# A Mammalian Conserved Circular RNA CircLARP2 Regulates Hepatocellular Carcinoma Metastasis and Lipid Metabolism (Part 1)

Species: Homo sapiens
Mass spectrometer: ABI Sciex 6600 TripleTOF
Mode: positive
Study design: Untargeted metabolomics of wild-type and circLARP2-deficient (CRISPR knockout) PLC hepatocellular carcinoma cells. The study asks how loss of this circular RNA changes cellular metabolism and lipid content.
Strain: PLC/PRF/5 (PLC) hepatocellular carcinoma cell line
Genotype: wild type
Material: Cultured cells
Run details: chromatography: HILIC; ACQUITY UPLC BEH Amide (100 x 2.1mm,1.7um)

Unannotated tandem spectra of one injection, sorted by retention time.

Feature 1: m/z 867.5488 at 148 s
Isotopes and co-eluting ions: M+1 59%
peakList = {184.0777: 23, 599.5107: 8, 676.4541: 8, 711.4291: 23, 711.4666: 16, 770.4883: 16, 770.5234: 23, 770.5702: 23, 770.6014: 8, 770.6482: 8, 782.4663: 8, 782.5253: 39, 782.5528: 100, 809.5677: 8, 867.5538: 68}

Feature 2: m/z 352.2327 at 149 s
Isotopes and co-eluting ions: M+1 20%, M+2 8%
peakList = {69.0449: 17, 114.0295: 33, 114.0460: 33, 160.0417: 100, 176.0716: 83, 189.0643: 33, 249.1874: 33, 292.2050: 50}

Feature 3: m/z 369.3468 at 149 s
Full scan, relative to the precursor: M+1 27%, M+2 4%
peakList = {83.0475: 19, 100.0735: 100, 116.0279: 9, 131.1089: 9, 161.0442: 9, 162.0390: 19, 202.0278: 9, 202.0957: 9, 204.0341: 9, 215.1181: 9, 218.0588: 9, 219.0560: 19, 219.0664: 9, 310.2681: 62, 310.3028: 9, 319.0948: 19, 369.3477: 19}

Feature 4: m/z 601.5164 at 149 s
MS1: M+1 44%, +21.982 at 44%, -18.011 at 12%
peakList = {69.0694: 7, 97.0989: 7, 121.0999: 7, 133.0809: 7, 135.1247: 15, 149.1393: 7, 247.2215: 7, 263.2374: 7, 265.2590: 15, 313.2629: 7, 601.5083: 100}

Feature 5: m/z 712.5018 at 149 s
peakList = {162.9489: 10, 164.0018: 20, 184.0740: 20, 184.0835: 10, 571.4648: 20, 571.4850: 10, 653.4276: 20, 653.4635: 20, 669.3936: 10, 669.4337: 10, 669.4700: 10, 692.5092: 31, 692.5425: 20, 692.5831: 20, 712.5094: 100}

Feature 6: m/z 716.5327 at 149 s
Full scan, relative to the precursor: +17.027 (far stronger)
peakList = {44.0512: 5, 60.0828: 2, 124.9983: 2, 162.9489: 2, 184.0740: 36, 280.2615: 2, 308.3108: 5, 311.2516: 2, 339.2695: 2, 480.3369: 2, 503.3029: 2, 573.7009: 5, 575.5031: 100, 657.3668: 7, 657.3812: 9, 657.4136: 2, 712.4568: 2, 712.4906: 2}

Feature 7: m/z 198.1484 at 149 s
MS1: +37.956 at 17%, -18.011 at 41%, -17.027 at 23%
peakList = {43.0174: 100, 55.0527: 100}

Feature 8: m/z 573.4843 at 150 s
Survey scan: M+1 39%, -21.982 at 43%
peakList = {184.0740: 33, 263.2443: 33, 573.4922: 100}

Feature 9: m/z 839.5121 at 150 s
peakList = {184.0607: 7, 262.0441: 14, 641.4069: 7, 695.4670: 14, 695.4855: 7, 695.5114: 7, 700.4528: 7, 700.4677: 14, 700.5234: 14, 754.4636: 7, 754.5562: 65, 780.5183: 7, 781.5708: 7, 839.5113: 100}

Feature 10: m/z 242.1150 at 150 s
peakList = {71.0512: 100, 93.0420: 100, 110.0625: 100, 110.0714: 100}

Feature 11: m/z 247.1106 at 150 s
peakList = {69.0670: 50, 76.0212: 50, 84.0416: 50, 84.0867: 50, 88.0206: 50, 92.0201: 50, 98.9855: 50, 107.0858: 50, 115.0551: 50, 116.0173: 50, 127.0601: 50, 136.0606: 100, 148.0583: 50, 229.0867: 50}

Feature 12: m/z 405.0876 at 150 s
peakList = {405.1624: 100}

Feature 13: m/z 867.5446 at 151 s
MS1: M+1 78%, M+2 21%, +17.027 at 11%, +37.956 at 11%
peakList = {712.4864: 41, 712.5013: 28, 782.5488: 86, 782.6038: 55, 782.6353: 14, 809.5717: 14, 809.6036: 28, 867.5330: 100}

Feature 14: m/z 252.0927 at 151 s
peakList = {120.0829: 50, 136.0573: 50, 159.0884: 100, 163.0475: 50, 165.0381: 50, 174.1117: 50, 235.1497: 50, 237.0606: 50}

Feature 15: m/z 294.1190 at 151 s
peakList = {162.0711: 100, 162.0818: 100}

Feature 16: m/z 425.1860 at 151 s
peakList = {59.0611: 100, 160.0416: 8, 217.0721: 8, 322.2526: 8}

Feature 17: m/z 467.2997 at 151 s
peakList = {89.0572: 100, 133.0808: 100}

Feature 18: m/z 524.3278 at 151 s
peakList = {86.0919: 7, 104.1084: 61, 184.0701: 100, 184.0967: 7, 185.0685: 7, 481.2023: 7, 496.3157: 7, 506.3241: 7, 506.3683: 7}

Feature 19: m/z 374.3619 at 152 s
peakList = {150.1087: 31, 330.3322: 16, 374.3634: 100}

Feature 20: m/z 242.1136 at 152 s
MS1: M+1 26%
peakList = {58.0621: 33, 61.0276: 33, 86.0985: 67, 97.0642: 33, 110.0729: 100, 142.0355: 33, 145.0711: 33}

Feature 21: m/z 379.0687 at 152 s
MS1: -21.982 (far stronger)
peakList = {62.9805: 33, 89.0586: 67, 116.0506: 67, 133.0873: 33, 204.0060: 100, 238.0245: 67}

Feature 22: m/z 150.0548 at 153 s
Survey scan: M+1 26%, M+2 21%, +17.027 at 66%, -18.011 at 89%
peakList = {53.0393: 50, 65.0355: 50, 67.0545: 50, 70.0609: 50, 77.0378: 100, 77.0452: 100, 94.0655: 100, 95.0466: 100, 122.0698: 50, 150.0519: 50}

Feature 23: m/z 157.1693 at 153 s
peakList = {74.9237: 20, 83.0552: 20, 103.0501: 20, 130.0586: 100}

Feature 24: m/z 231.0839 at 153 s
peakList = {107.0582: 50, 149.0689: 100, 149.0757: 50, 171.0602: 100}

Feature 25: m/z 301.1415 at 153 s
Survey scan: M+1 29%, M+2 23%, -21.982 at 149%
peakList = {136.0622: 100, 166.0433: 33}

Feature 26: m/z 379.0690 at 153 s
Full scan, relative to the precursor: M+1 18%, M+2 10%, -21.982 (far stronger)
peakList = {87.0398: 35, 89.0546: 18, 204.0059: 100, 204.0240: 53, 238.0157: 18, 238.0287: 70, 238.0374: 18, 275.1051: 18, 317.0721: 18}

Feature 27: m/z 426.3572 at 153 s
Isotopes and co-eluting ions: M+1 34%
peakList = {60.0762: 5, 85.0300: 100, 95.0808: 5, 109.0991: 5, 121.1014: 5, 124.9951: 5, 144.0910: 5, 149.1289: 5, 181.1514: 5, 184.0758: 5, 227.1236: 5, 367.2709: 5, 367.2871: 5, 426.3522: 53}

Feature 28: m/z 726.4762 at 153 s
peakList = {86.0945: 9, 184.0777: 9, 363.2666: 19, 363.2934: 9, 364.2529: 19, 542.4786: 9, 543.3823: 19, 543.4086: 19, 543.4511: 9, 543.4937: 19, 543.5068: 19, 544.3098: 9, 666.4516: 9, 666.4842: 9, 667.3951: 100, 667.4786: 72, 667.5331: 37, 683.4637: 9}

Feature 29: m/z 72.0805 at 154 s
peakList = {72.0843: 100}

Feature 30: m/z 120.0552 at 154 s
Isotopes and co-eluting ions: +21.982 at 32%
peakList = {45.0331: 12, 58.0610: 12, 74.0578: 12, 93.0447: 24, 120.0521: 100}
